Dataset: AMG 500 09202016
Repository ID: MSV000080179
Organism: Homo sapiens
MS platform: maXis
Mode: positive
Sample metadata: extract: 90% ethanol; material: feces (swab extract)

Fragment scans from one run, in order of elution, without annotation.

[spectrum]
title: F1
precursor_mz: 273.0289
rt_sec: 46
118.9387 ... 28.0
124.0816 ... 26.6
135.9469 ... 19.6
136.9519 ... 47.2
146.9548 ... 22.0
158.9610 ... 34.6
176.9688 ... 25.7
198.9673 ... 18.7
205.0129 ... 58.9
207.0516 ... 18.7
222.0177 ... 31.3
233.0008 ... 18.2
251.0212 ... 100.0
271.1279 ... 82.7

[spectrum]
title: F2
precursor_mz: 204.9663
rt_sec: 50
84.0788 ... 60.4
100.9911 ... 90.6
114.9689 ... 100.0
118.9401 ... 45.3
124.9919 ... 45.3
134.9405 ... 66.0
151.0747 ... 64.1
159.1144 ... 62.3
163.0250 ... 52.8
174.0677 ... 71.7
175.9926 ... 64.1
178.1140 ... 66.0
181.9493 ... 73.6
196.9152 ... 47.2

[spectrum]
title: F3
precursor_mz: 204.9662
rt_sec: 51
108.9574 ... 63.8
118.9437 ... 69.0
133.9697 ... 79.3
134.9763 ... 56.9
144.9551 ... 63.8
146.0638 ... 48.3
146.9656 ... 100.0
171.0126 ... 55.2
181.0351 ... 53.5
181.9305 ... 39.7
186.9570 ... 75.9
188.0717 ... 60.4
194.9388 ... 50.0
201.9358 ... 53.5

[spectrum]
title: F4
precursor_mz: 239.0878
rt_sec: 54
89.0575 ... 8.6
100.9933 ... 5.7
146.9637 ... 8.5
147.0770 ... 4.3
160.0622 ... 4.3
181.9532 ... 7.9
185.9316 ... 5.5
186.9266 ... 11.2
188.9270 ... 4.7
196.1308 ... 6.2
200.9726 ... 4.8
216.9227 ... 4.0
216.9986 ... 4.3
239.0890 ... 100.0

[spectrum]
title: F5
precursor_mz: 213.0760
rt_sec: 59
102.9676 ... 21.6
125.9841 ... 25.2
130.9589 ... 22.0
132.0310 ... 20.6
143.9962 ... 30.7
154.0648 ... 20.2
166.1192 ... 19.3
167.0168 ... 19.3
167.9515 ... 15.6
174.9886 ... 23.9
188.9267 ... 17.4
190.0595 ... 18.8
201.9294 ... 17.0
213.0739 ... 100.0

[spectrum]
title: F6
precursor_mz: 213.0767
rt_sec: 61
84.9578 ... 11.1
113.9658 ... 12.3
115.9670 ... 15.8
141.9876 ... 13.0
147.0418 ... 30.1
149.1371 ... 12.0
149.9450 ... 14.2
160.0439 ... 17.1
182.0677 ... 23.1
182.1152 ... 14.9
183.0774 ... 13.0
194.1031 ... 11.7
204.0697 ... 13.3
213.0760 ... 100.0

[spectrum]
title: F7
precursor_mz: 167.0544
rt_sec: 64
84.9597 ... 100.0
93.0703 ... 10.1
102.9679 ... 10.4
111.0473 ... 11.7
120.9786 ... 20.1
125.9900 ... 19.8
130.9977 ... 11.1
138.9897 ... 9.7
139.0247 ... 6.0
143.9961 ... 24.8
149.0846 ... 9.1
162.0051 ... 19.1
167.0531 ... 7.7

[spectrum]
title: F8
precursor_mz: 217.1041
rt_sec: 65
87.0446 ... 11.6
88.9494 ... 13.0
109.1029 ... 13.4
114.9699 ... 7.9
115.0375 ... 11.6
131.9793 ... 16.4
169.9469 ... 14.4
170.9765 ... 8.2
172.9559 ... 8.9
172.9829 ... 9.2
176.0301 ... 14.0
201.1077 ... 7.5
211.0134 ... 8.9
217.1071 ... 100.0

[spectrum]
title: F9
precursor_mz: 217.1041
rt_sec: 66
113.0066 ... 100.0
115.9427 ... 82.2
121.0989 ... 55.6
122.0644 ... 82.2
125.9485 ... 82.2
128.9980 ... 84.4
135.1205 ... 62.2
166.9744 ... 95.6
171.1209 ... 62.2
172.0309 ... 84.4
188.9772 ... 60.0
194.9721 ... 73.3
199.0894 ... 48.9
212.9485 ... 57.8

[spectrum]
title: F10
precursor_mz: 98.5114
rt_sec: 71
86.0036 ... 14.3
87.0033 ... 34.2
88.0222 ... 18.2
88.9532 ... 5.6
91.0685 ... 21.6
95.0140 ... 15.6
96.0093 ... 100.0

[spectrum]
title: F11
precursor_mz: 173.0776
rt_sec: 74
126.9710 ... 17.4
128.0121 ... 18.1
130.0737 ... 15.1
131.9498 ... 11.4
132.9871 ... 14.1
143.9971 ... 11.7
148.9819 ... 19.5
149.9531 ... 13.8
150.0114 ... 25.8
153.9579 ... 9.7
165.0090 ... 14.4
167.9521 ... 24.5
168.9610 ... 15.8
173.0787 ... 100.0

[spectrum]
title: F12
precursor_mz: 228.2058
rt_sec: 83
91.9424 ... 14.3
123.9433 ... 25.1
124.0194 ... 16.5
135.1108 ... 16.5
141.9557 ... 16.9
143.9587 ... 15.1
146.9621 ... 17.7
163.9420 ... 24.2
168.0791 ... 19.0
172.0239 ... 13.9
181.9516 ... 100.0
186.9551 ... 60.2
204.9665 ... 25.1
207.0513 ... 15.1

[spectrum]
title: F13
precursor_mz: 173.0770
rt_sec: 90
90.9019 ... 18.1
120.9570 ... 18.1
131.9287 ... 48.4
132.0006 ... 18.1
133.9782 ... 23.4
136.0703 ... 25.5
141.0742 ... 21.8
144.9048 ... 14.9
149.9394 ... 21.3
150.0150 ... 60.6
150.0410 ... 20.2
150.0765 ... 19.2
154.9462 ... 17.6
173.0799 ... 100.0

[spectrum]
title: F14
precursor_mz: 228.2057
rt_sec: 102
105.9347 ... 27.7
118.9421 ... 70.4
119.9771 ... 29.1
131.9712 ... 28.6
135.0461 ... 17.0
146.9283 ... 19.4
146.9614 ... 39.3
148.0477 ... 21.4
153.9548 ... 42.7
163.9389 ... 48.5
176.9969 ... 16.0
181.0340 ... 15.5
181.9481 ... 59.7
204.9644 ... 100.0

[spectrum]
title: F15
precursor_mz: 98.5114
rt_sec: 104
87.0038 ... 79.1
89.5048 ... 5.4
96.0076 ... 100.0
98.5116 ... 57.2

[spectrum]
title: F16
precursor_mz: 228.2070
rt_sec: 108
97.9686 ... 16.1
114.9702 ... 24.8
118.9405 ... 15.3
128.9499 ... 28.9
131.9715 ... 20.7
153.9518 ... 15.7
155.9696 ... 18.2
163.9378 ... 34.7
181.9492 ... 100.0
183.1212 ... 15.7
186.9541 ... 55.0
204.9735 ... 28.1
207.0544 ... 16.5
211.0045 ... 16.1

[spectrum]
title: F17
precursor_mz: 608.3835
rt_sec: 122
87.0452 ... 12.3
89.0610 ... 30.8
131.0717 ... 13.5
133.0851 ... 100.0
134.0927 ... 11.8
177.1129 ... 72.3
265.1781 ... 12.8
341.0043 ... 11.1
353.2162 ... 27.7
503.3063 ... 19.9
547.3321 ... 14.0
591.3589 ... 91.9
592.3328 ... 17.5
608.3871 ... 79.6

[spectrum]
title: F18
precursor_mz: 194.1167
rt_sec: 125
107.0504 ... 16.0
116.9693 ... 17.4
120.0417 ... 13.1
135.0442 ... 100.0
140.9455 ... 5.2
151.0817 ... 12.2
151.9459 ... 12.2
164.9854 ... 10.8
170.9800 ... 16.4
172.9409 ... 17.4
194.1141 ... 64.3

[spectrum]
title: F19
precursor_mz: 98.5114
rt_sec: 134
85.9439 ... 9.1
86.0067 ... 11.2
87.0055 ... 59.1
95.0092 ... 19.0
96.0093 ... 100.0

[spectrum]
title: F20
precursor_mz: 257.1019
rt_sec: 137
138.0316 ... 16.2
147.0377 ... 62.4
160.0513 ... 13.5
161.0655 ... 12.5
176.9819 ... 20.1
178.9982 ... 17.1
181.0590 ... 13.0
182.0556 ... 49.8
204.0719 ... 43.6
205.0148 ... 47.5
206.0149 ... 14.7
235.0915 ... 39.0
249.0397 ... 22.8
257.1017 ... 100.0

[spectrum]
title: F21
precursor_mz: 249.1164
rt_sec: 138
145.0153 ... 3.3
152.0604 ... 3.0
161.0643 ... 3.1
163.0256 ... 4.4
177.0417 ... 2.1
181.0380 ... 3.1
183.0745 ... 2.0
189.0413 ... 4.4
205.0912 ... 3.5
207.0540 ... 10.9
225.0664 ... 1.8
227.1030 ... 4.3
233.0683 ... 3.2
249.1158 ... 100.0

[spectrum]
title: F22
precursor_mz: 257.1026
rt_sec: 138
147.0374 ... 54.4
160.0443 ... 35.4
161.0471 ... 14.2
161.0581 ... 17.0
176.9828 ... 20.7
178.9983 ... 59.2
182.0568 ... 38.0
204.0710 ... 73.0
205.0165 ... 40.2
213.0763 ... 14.8
226.0891 ... 16.8
234.0918 ... 12.4
249.0465 ... 20.5
257.0997 ... 100.0

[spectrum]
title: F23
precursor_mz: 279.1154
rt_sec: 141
89.0587 ... 31.9
138.0314 ... 16.1
147.0374 ... 71.8
160.0434 ... 36.5
181.0652 ... 14.1
182.0564 ... 78.4
204.0722 ... 100.0
205.0152 ... 11.9
205.0763 ... 17.2
213.9196 ... 12.5
226.0819 ... 13.2
235.0885 ... 32.8
257.0995 ... 16.8
279.1163 ... 72.2

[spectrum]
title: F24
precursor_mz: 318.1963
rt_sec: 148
80.0549 ... 16.1
89.0590 ... 100.0
90.0614 ... 6.0
102.0682 ... 35.0
111.0738 ... 3.9
133.0848 ... 80.2
146.0977 ... 4.2
155.0984 ... 21.8
173.0823 ... 3.8
177.1112 ... 39.3
181.0936 ... 3.8
198.1518 ... 6.7
221.1369 ... 4.7
265.1653 ... 4.3

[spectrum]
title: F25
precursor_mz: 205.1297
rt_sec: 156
114.9737 ... 24.3
124.9423 ... 11.6
150.9931 ... 12.5
152.0603 ... 6.2
159.1080 ... 10.1
163.9369 ... 8.9
178.1146 ... 38.3
181.9471 ... 11.6
182.0286 ... 3.6
184.2236 ... 4.5
186.9465 ... 6.2
196.1253 ... 7.7
205.1269 ... 100.0

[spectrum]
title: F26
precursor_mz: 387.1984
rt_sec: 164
97.0626 ... 3.0
112.0876 ... 4.2
120.0799 ... 2.4
123.0433 ... 2.3
148.0819 ... 2.6
162.1302 ... 2.7
255.1050 ... 2.3
265.1312 ... 2.6
289.1830 ... 2.6
310.1419 ... 3.2
369.3266 ... 2.5
370.3493 ... 3.2
385.1405 ... 2.4
387.1985 ... 100.0

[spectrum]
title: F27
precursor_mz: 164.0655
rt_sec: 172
117.0677 ... 8.0
129.0615 ... 14.1
131.0653 ... 7.3
146.0669 ... 6.3
146.9716 ... 5.5
155.0612 ... 16.3
164.0637 ... 100.0

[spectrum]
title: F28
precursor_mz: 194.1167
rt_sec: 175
117.9932 ... 12.2
135.0423 ... 30.5
152.9440 ... 14.2
177.1138 ... 18.6
194.1195 ... 100.0

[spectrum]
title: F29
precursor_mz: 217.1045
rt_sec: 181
111.1135 ... 17.5
147.0833 ... 18.3
160.0374 ... 13.7
174.1868 ... 14.6
194.1567 ... 13.7
194.7671 ... 8.3
195.1345 ... 4.6
204.7967 ... 6.2
204.9326 ... 15.8
217.1037 ... 100.0

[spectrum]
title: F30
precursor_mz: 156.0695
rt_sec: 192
74.9408 ... 9.6
91.9497 ... 15.5
108.9614 ... 8.1
132.9906 ... 12.9
133.9732 ... 13.6
156.0673 ... 100.0

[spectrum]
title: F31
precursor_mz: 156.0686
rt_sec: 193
90.9450 ... 9.1
113.9586 ... 10.7
115.9606 ... 4.2
130.0618 ... 7.4
132.0778 ... 8.4
132.0946 ... 7.7
139.0517 ... 5.1
141.0688 ... 3.2
150.9590 ... 7.7
156.0694 ... 100.0

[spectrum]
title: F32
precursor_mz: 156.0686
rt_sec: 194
84.9267 ... 9.8
113.9628 ... 13.1
114.0383 ... 2.6
125.9745 ... 5.7
126.0240 ... 5.5
131.9744 ... 19.1
156.0676 ... 100.0

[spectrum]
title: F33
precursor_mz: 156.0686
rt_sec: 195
74.9345 ... 4.1
85.0626 ... 4.8
116.0542 ... 6.0
116.9699 ... 5.1
120.9531 ... 6.2
121.0387 ... 11.3
128.0852 ... 2.9
131.9806 ... 7.6
133.9750 ... 4.5
156.0685 ... 100.0

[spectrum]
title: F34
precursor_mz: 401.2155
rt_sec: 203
121.0655 ... 1.3
127.1060 ... 2.1
171.0130 ... 1.9
171.1398 ... 1.5
193.1631 ... 1.3
231.0813 ... 1.8
275.1116 ... 2.6
363.1601 ... 1.3
371.1642 ... 1.2
398.3464 ... 2.6
399.1778 ... 1.9
399.2934 ... 1.3
399.3464 ... 22.4
401.2160 ... 100.0

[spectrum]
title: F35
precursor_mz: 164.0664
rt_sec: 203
84.0779 ... 3.1
122.0354 ... 7.4
123.0443 ... 3.2
129.0444 ... 3.0
130.0500 ... 5.9
138.0685 ... 6.3
147.1204 ... 3.5
160.0289 ... 2.5
164.0672 ... 100.0

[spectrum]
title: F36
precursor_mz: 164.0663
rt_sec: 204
83.0656 ... 1.2
116.0359 ... 1.2
123.0415 ... 1.3
124.0532 ... 2.3
129.0509 ... 1.3
130.0519 ... 2.2
132.0677 ... 1.1
139.0551 ... 1.0
152.0614 ... 1.0
154.0941 ... 1.3
164.0663 ... 100.0

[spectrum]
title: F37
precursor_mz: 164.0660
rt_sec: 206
84.0829 ... 1.7
117.0466 ... 1.2
118.0492 ... 1.4
123.0441 ... 2.9
124.0489 ... 1.1
127.0123 ... 2.5
130.0541 ... 1.6
131.0543 ... 1.3
134.0559 ... 1.8
138.0676 ... 2.8
146.0771 ... 1.3
164.0651 ... 100.0

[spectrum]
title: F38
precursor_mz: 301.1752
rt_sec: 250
87.0440 ... 15.5
104.0709 ... 12.0
121.0998 ... 9.9
123.1189 ... 15.5
155.1074 ... 13.0
171.1251 ... 11.3
215.1598 ... 13.7
221.1885 ... 7.7
254.1474 ... 12.3
282.2852 ... 13.0
297.1016 ... 6.3
301.1786 ... 100.0

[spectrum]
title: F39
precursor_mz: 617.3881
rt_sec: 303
255.2318 ... 1.0
256.2328 ... 0.7
257.2390 ... 0.6
363.1618 ... 2.6
364.1649 ... 0.6
389.1748 ... 0.8
407.1913 ... 1.8
408.1906 ... 0.6
559.3804 ... 6.0
560.3875 ... 2.2
573.3666 ... 0.8
617.3881 ... 100.0

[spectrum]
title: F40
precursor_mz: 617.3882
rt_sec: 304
227.1987 ... 0.7
255.2299 ... 1.4
256.2354 ... 1.2
257.2395 ... 0.8
275.1120 ... 1.1
321.2391 ... 1.1
363.1617 ... 3.6
364.1591 ... 0.7
389.1777 ... 1.4
407.1862 ... 2.5
408.1935 ... 0.7
559.3819 ... 8.9
560.3847 ... 2.8
617.3879 ... 100.0

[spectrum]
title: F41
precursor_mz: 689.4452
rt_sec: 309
133.0870 ... 0.8
171.1363 ... 3.7
172.1403 ... 1.7
227.1987 ... 0.5
283.2675 ... 1.3
545.3289 ... 1.8
546.3352 ... 0.6
686.4984 ... 1.1
689.4453 ... 100.0

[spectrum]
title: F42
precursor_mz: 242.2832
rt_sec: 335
85.0982 ... 7.2
242.2828 ... 100.0

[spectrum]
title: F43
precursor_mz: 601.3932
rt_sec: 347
89.0589 ... 0.9
275.1115 ... 0.6
283.2710 ... 0.6
284.2702 ... 0.9
311.2975 ... 2.0
319.1370 ... 1.8
345.1535 ... 0.7
363.1648 ... 3.1
364.1598 ... 0.9
543.3921 ... 4.5
544.3828 ... 1.3
557.3593 ... 1.0
599.4169 ... 0.6
601.3944 ... 100.0

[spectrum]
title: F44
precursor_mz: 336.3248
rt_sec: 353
109.1227 ... 2.2
150.1235 ... 9.3
151.1270 ... 3.0
152.1401 ... 6.8
154.0884 ... 2.0
164.1400 ... 2.1
176.1141 ... 2.1
178.1592 ... 2.8
194.1223 ... 5.8
195.1309 ... 16.1
196.1323 ... 2.3
224.1751 ... 90.9
225.1777 ... 15.6
336.3249 ... 100.0

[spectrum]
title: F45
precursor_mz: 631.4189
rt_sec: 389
175.1313 ... 2.8
199.1683 ... 16.5
227.2003 ... 17.1
311.2928 ... 2.6
553.4067 ... 2.3
571.4156 ... 2.2
629.4227 ... 96.9
631.4197 ... 100.0

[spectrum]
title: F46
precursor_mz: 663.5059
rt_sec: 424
199.1686 ... 100.0
200.1720 ... 12.4
227.2000 ... 94.1
228.2035 ... 14.6
339.3255 ... 13.3
340.3288 ... 2.7

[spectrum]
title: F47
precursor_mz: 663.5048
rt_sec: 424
199.1684 ... 100.0
200.1715 ... 10.6
227.1999 ... 96.9
228.2030 ... 14.5
339.3237 ... 3.9

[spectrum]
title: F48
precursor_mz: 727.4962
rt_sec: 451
227.1996 ... 6.3
264.2669 ... 2.4
319.1374 ... 3.1
369.2256 ... 1.3
413.2530 ... 2.0
443.2935 ... 2.5
444.2938 ... 1.6
473.2771 ... 1.7
501.3035 ... 16.1
502.3118 ... 3.8
529.3334 ... 2.2
530.3367 ... 1.7
724.5427 ... 2.6
727.4950 ... 100.0

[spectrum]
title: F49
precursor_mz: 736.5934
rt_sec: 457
81.0701 ... 2.0
143.1046 ... 13.0
171.1394 ... 3.0
175.1329 ... 2.1
199.1672 ... 11.0
227.1992 ... 49.3
228.2032 ... 9.3
229.2053 ... 2.1
255.2289 ... 2.5
283.2608 ... 7.3
311.2903 ... 10.5
312.2930 ... 2.9
367.3562 ... 7.1
736.5942 ... 100.0

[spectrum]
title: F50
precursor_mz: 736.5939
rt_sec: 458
87.0406 ... 4.3
117.0917 ... 5.4
143.1068 ... 30.9
199.1702 ... 5.9
227.1996 ... 79.6
228.2060 ... 6.9
233.1812 ... 3.8
255.2359 ... 12.9
283.2663 ... 11.8
311.2971 ... 16.8
312.2964 ... 9.0
331.2019 ... 4.0
733.5048 ... 6.2
736.5920 ... 100.0

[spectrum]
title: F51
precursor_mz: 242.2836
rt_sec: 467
85.1027 ... 18.1
126.0565 ... 6.8
162.0657 ... 7.3
174.7965 ... 3.8
183.1447 ... 8.2
242.2860 ... 100.0

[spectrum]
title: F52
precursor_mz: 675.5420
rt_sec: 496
199.1685 ... 15.1
200.1714 ... 2.1
227.1999 ... 95.9
228.2033 ... 13.3
255.2313 ... 100.0
256.2346 ... 13.4
283.2628 ... 16.2
284.2671 ... 2.8

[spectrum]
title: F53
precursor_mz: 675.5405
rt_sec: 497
171.1360 ... 2.1
199.1686 ... 29.5
200.1724 ... 2.8
227.1998 ... 100.0
228.2032 ... 13.5
255.2310 ... 99.3
256.2343 ... 16.2
257.2379 ... 2.1
283.2622 ... 31.1
284.2660 ... 5.2
311.2929 ... 2.9

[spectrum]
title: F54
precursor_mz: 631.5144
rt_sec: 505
199.1675 ... 10.2
227.1993 ... 96.8
228.2028 ... 13.5
255.2309 ... 100.0
256.2339 ... 15.6
283.2616 ... 12.2
284.2652 ... 2.0

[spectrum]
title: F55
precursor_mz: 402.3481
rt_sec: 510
108.0553 ... 2.6
121.0643 ... 8.0
123.0427 ... 2.0
136.0496 ... 12.3
137.0585 ... 47.8
138.0656 ... 15.0
149.0961 ... 2.8
150.0643 ... 2.8
159.0786 ... 2.8
163.0726 ... 3.2
177.0905 ... 25.2
178.0957 ... 3.1
191.1051 ... 4.7
402.3472 ... 100.0

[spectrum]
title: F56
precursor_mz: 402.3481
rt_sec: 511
108.0567 ... 1.9
121.0640 ... 5.2
123.0431 ... 2.1
136.0501 ... 13.2
137.0586 ... 44.9
138.0657 ... 13.5
149.0955 ... 3.3
150.0666 ... 4.4
163.0749 ... 3.3
164.0753 ... 1.7
177.0901 ... 33.4
178.0922 ... 5.7
191.1068 ... 4.0
402.3482 ... 100.0

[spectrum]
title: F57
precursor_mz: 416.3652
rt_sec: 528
122.0724 ... 2.7
123.0793 ... 4.2
135.0797 ... 2.1
149.0946 ... 1.6
150.0668 ... 9.7
151.0749 ... 65.7
152.0793 ... 8.4
164.0841 ... 1.6
165.0913 ... 1.9
177.0901 ... 6.4
191.1056 ... 13.3
205.1212 ... 4.1
219.1378 ... 1.5
416.3648 ... 100.0

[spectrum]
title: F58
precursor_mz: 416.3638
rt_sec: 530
122.0718 ... 4.2
123.0800 ... 10.3
135.0803 ... 3.7
149.0980 ... 2.3
150.0663 ... 13.7
151.0744 ... 100.0
152.0800 ... 13.2
165.0904 ... 2.0
176.0812 ... 2.7
177.0896 ... 7.0
191.1060 ... 18.8
192.1076 ... 2.6
205.1208 ... 3.7
416.3644 ... 80.5

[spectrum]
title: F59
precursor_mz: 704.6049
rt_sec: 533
99.0789 ... 3.4
117.0904 ... 5.2
190.1190 ... 4.7
227.1995 ... 61.3
228.2032 ... 9.5
255.2272 ... 8.9
283.2643 ... 16.7
304.1546 ... 5.3
309.2744 ... 23.6
310.2834 ... 9.3
311.2915 ... 4.0
702.4995 ... 5.0
702.9954 ... 5.4
704.6024 ... 100.0

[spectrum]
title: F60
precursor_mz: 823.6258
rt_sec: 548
117.0890 ... 1.1
133.0824 ... 0.9
227.1981 ... 0.8
255.2338 ... 3.5
256.2294 ... 0.7
283.2541 ... 0.7
309.2768 ... 1.0
310.2753 ... 1.5
312.2977 ... 1.1
541.3692 ... 1.7
819.6556 ... 1.1
820.6859 ... 7.3
821.6890 ... 3.7
823.6266 ... 100.0

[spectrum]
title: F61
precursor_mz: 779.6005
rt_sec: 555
227.1998 ... 1.8
228.2001 ... 0.5
255.2288 ... 1.7
256.2351 ... 0.9
283.2635 ... 1.5
309.2773 ... 0.8
310.2772 ... 0.7
311.2950 ... 2.5
775.6561 ... 0.7
776.6601 ... 21.7
777.6664 ... 10.4
779.6010 ... 100.0

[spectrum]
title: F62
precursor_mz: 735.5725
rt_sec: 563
85.0678 ... 1.2
227.2067 ... 1.4
255.2271 ... 2.4
256.2423 ... 1.1
283.2563 ... 1.4
311.2932 ... 3.5
312.2845 ... 1.1
313.2756 ... 1.2
664.0956 ... 0.8
715.5090 ... 0.9
732.6340 ... 17.8
733.5472 ... 0.8
733.6375 ... 8.9
735.5731 ... 100.0

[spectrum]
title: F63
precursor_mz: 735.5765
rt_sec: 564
99.0796 ... 1.4
118.0890 ... 1.0
211.1472 ... 1.0
213.1560 ... 1.1
227.1964 ... 2.4
283.2623 ... 1.1
311.2957 ... 1.3
312.2972 ... 1.5
687.0340 ... 1.3
731.6417 ... 1.3
732.6319 ... 10.3
733.6362 ... 5.6
733.6899 ... 1.2
735.5736 ... 100.0

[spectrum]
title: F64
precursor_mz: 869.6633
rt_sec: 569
239.2440 ... 0.6
255.2211 ... 1.1
283.2629 ... 4.1
284.2664 ... 2.9
285.2685 ... 0.7
309.2832 ... 0.7
311.2893 ... 0.7
613.4151 ... 1.7
615.4151 ... 0.8
751.4030 ... 0.6
865.7187 ... 2.7
867.3718 ... 0.9
867.7299 ... 0.6
869.6685 ... 100.0

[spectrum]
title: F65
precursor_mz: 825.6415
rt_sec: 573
283.2614 ... 2.4
284.2653 ... 2.3
569.3998 ... 0.6
821.6898 ... 1.7
822.6324 ... 0.5
822.6973 ... 0.6
825.6414 ... 100.0

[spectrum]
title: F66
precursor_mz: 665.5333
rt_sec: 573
107.0693 ... 1.7
255.2301 ... 3.1
257.2188 ... 1.8
260.2077 ... 1.9
309.2776 ... 15.1
394.3735 ... 1.7
419.2566 ... 2.0
439.2072 ... 4.3
523.4613 ... 2.3
551.3226 ... 2.3
662.6010 ... 10.9
663.4706 ... 5.9
663.6125 ... 8.0
665.5302 ... 100.0

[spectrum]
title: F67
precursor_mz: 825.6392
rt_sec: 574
283.2628 ... 2.6
284.2647 ... 1.1
569.4054 ... 0.7
821.6826 ... 1.2
825.6409 ... 100.0

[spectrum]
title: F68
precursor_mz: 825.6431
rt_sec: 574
283.2632 ... 2.6
284.2642 ... 1.1
569.4001 ... 1.0
825.6421 ... 100.0

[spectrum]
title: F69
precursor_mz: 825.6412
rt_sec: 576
283.2638 ... 3.8
284.2653 ... 2.6
311.2944 ... 0.6
569.3992 ... 1.1
570.4006 ... 0.6
821.6613 ... 0.6
822.6880 ... 1.3
825.6409 ... 100.0

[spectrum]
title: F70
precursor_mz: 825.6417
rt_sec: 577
283.2612 ... 2.2
284.2644 ... 1.7
285.2710 ... 0.8
309.2806 ... 0.6
311.2931 ... 0.8
312.3075 ... 0.5
572.4138 ... 0.6
798.4809 ... 0.6
821.6902 ... 0.6
822.6448 ... 0.9
822.6869 ... 0.8
825.6418 ... 100.0

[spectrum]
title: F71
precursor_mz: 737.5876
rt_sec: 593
689.4453 ... 0.7
735.4517 ... 2.1
737.5905 ... 100.0

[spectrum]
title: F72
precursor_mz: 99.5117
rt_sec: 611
74.9370 ... 3.3
88.0037 ... 25.9
88.0214 ... 5.7
89.0012 ... 13.7
89.9469 ... 3.0
96.0056 ... 7.3
97.0092 ... 100.0
97.0457 ... 5.1

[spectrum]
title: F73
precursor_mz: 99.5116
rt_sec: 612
74.9365 ... 2.6
87.0026 ... 15.6
88.0035 ... 32.2
89.0031 ... 4.3
89.9485 ... 4.8
90.9485 ... 3.2
95.9499 ... 3.2
96.0109 ... 3.6
97.0091 ... 100.0
97.1202 ... 4.2
98.0059 ... 16.5

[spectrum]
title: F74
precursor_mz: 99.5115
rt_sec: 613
74.9369 ... 3.3
78.9969 ... 5.1
84.0440 ... 3.7
87.0026 ... 40.3
88.0044 ... 11.2
90.9461 ... 2.6
93.0004 ... 3.9
95.9848 ... 4.1
96.0081 ... 44.9
97.0076 ... 100.0
97.0290 ... 6.2
98.0088 ... 7.2

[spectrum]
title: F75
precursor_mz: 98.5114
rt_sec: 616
74.9991 ... 3.7
77.9963 ... 5.2
86.0090 ... 6.7
87.0030 ... 73.0
90.9473 ... 7.5
95.0105 ... 9.0
96.0086 ... 100.0
97.0089 ... 17.5

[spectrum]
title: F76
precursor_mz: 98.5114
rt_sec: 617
78.0002 ... 5.2
84.0023 ... 4.4
86.0044 ... 4.8
87.0036 ... 100.0
88.9482 ... 2.5
90.9454 ... 5.2
95.0105 ... 7.2
96.0085 ... 72.9
97.0099 ... 8.9

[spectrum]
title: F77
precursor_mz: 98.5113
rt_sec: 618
85.9695 ... 5.9
86.0057 ... 23.5
87.0041 ... 43.7
87.0861 ... 3.8
95.0096 ... 12.3
95.0287 ... 5.7
96.0083 ... 100.0
97.0017 ... 4.3

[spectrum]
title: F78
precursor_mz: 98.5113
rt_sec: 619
77.9969 ... 21.1
79.0165 ... 12.2
86.0065 ... 16.2
87.0040 ... 100.0
90.9475 ... 7.7
93.9446 ... 4.4
95.0116 ... 7.0
96.0090 ... 63.9

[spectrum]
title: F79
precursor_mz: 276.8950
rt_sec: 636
169.9293 ... 50.8
175.8692 ... 21.9
185.9271 ... 30.7
204.9451 ... 61.8
213.9199 ... 100.0
214.9064 ... 25.6
229.9907 ... 30.7
231.9348 ... 60.1
236.9373 ... 39.9
241.8856 ... 36.5
252.8704 ... 26.9
253.8800 ... 87.4
254.9410 ... 39.1
266.9076 ... 22.3

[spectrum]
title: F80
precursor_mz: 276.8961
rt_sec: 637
169.9287 ... 34.5
186.9355 ... 53.6
198.8989 ... 24.5
202.9575 ... 29.5
203.9392 ... 100.0
204.9412 ... 26.4
211.9285 ... 30.0
213.9194 ... 90.5
226.8882 ... 41.8
229.9280 ... 36.8
231.9254 ... 36.8
253.8755 ... 50.9
254.9487 ... 28.6
276.8937 ... 39.1

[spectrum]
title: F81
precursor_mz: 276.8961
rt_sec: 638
169.9301 ... 34.9
172.9332 ... 16.9
183.9101 ... 19.6
201.9227 ... 20.2
203.9374 ... 27.4
204.9433 ... 18.1
209.8810 ... 33.7
213.8890 ... 22.9
213.9196 ... 100.0
215.8947 ... 16.6
231.9320 ... 41.0
236.9327 ... 19.6
253.8817 ... 58.4
273.8963 ... 17.5

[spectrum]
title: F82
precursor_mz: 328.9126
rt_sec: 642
180.8857 ... 34.3
190.8719 ... 20.0
198.9007 ... 18.8
201.8675 ... 27.8
208.8855 ... 25.1
215.8970 ... 19.1
226.8939 ... 77.9
236.8706 ... 20.6
263.9070 ... 44.8
264.8922 ... 27.2
265.8959 ... 18.2
280.8889 ... 24.2
281.8854 ... 18.5
282.8824 ... 100.0

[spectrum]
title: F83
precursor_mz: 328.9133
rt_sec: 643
90.9477 ... 13.7
164.8883 ... 13.2
180.8883 ... 13.7
190.8680 ... 16.6
197.8909 ... 20.3
198.8979 ... 15.0
200.8671 ... 17.4
226.8939 ... 100.0
263.9072 ... 32.4
264.8701 ... 13.7
265.8956 ... 15.8
274.8918 ... 20.8
280.8840 ... 19.5
282.8766 ... 63.4

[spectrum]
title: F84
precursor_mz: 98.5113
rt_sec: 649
77.9981 ... 4.4
86.0054 ... 9.0
86.9396 ... 3.8
87.0030 ... 71.7
87.9962 ... 3.7
88.9506 ... 3.2
95.0100 ... 11.3
96.0088 ... 100.0

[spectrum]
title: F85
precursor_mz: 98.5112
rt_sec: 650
87.0035 ... 50.4
87.0588 ... 5.7
90.9475 ... 7.6
95.0106 ... 19.8
96.0092 ... 100.0
97.0112 ... 6.6

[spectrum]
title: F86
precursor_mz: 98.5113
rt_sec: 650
74.9504 ... 5.7
77.9946 ... 5.5
83.0717 ... 4.6
86.0038 ... 12.4
87.0034 ... 31.0
88.9516 ... 4.4
94.9127 ... 2.7
95.0095 ... 5.2
96.0080 ... 100.0

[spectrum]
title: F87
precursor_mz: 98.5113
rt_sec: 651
77.9991 ... 5.5
86.0058 ... 10.3
87.0038 ... 70.4
87.0479 ... 4.5
88.0238 ... 5.8
88.9512 ... 4.9
90.9480 ... 8.8
95.0097 ... 2.1
96.0084 ... 100.0
97.0101 ... 4.3

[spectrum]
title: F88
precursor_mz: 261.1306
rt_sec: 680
145.0042 ... 12.3
178.9411 ... 4.8
224.8753 ... 11.1
242.1735 ... 13.1
244.1703 ... 9.9
254.8928 ... 13.1
259.1237 ... 15.1
261.1342 ... 100.0

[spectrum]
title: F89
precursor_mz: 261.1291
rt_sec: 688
163.1106 ... 9.3
227.1770 ... 6.6
244.9792 ... 10.2
249.9036 ... 5.9
261.1299 ... 100.0

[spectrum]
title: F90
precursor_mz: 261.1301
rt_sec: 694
127.9870 ... 11.3
144.1240 ... 18.4
172.0514 ... 12.5
226.8910 ... 5.4
236.8773 ... 9.6
261.1306 ... 100.0

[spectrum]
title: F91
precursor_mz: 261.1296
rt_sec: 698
227.8819 ... 6.5
236.8805 ... 9.4
261.1288 ... 100.0
